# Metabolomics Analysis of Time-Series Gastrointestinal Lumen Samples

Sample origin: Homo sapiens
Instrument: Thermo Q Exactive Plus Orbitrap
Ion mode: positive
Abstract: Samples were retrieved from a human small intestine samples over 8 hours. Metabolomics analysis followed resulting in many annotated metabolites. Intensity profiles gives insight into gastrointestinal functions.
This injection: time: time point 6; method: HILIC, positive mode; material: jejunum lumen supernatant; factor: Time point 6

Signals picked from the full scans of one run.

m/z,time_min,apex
149.0237,0.99,4.2e5
286.2747,0.99,4.1e5
306.1014,0.99,3.5e5
336.2755,0.99,3.0e5
163.0757,0.99,2.1e5
313.1441,0.99,1.5e5
278.0700,1.00,2.3e6
293.2482,1.00,2.0e6
219.1959,1.00,1.1e6
324.2176,1.00,1.0e6
236.2224,1.00,8.4e5
273.2218,1.00,8.3e5
308.2591,1.00,8.1e5
227.2010,1.00,7.7e5
273.1704,1.00,7.2e5
290.1970,1.00,6.4e5
283.0253,1.00,4.4e5
318.2282,1.00,4.2e5
275.2376,1.00,3.9e5
351.1592,1.00,3.6e5
328.0833,1.00,3.4e5
272.2589,1.00,3.1e5
258.2435,1.00,2.2e5
244.2279,1.00,2.2e5
255.2113,1.00,1.9e5
332.2439,1.00,1.8e5
279.2325,1.00,1.6e5
336.2904,1.01,1.1e6
267.1726,1.01,1.1e6
342.2647,1.01,8.3e5
352.2491,1.01,6.2e5
338.3061,1.01,6.1e5
304.2126,1.01,4.8e5
113.0599,1.01,4.6e5
310.2747,1.01,3.7e5
98.9844,1.01,3.5e5
149.0601,1.01,3.0e5
213.1854,1.01,2.9e5
312.2305,1.01,2.0e5
340.2125,1.01,1.8e5
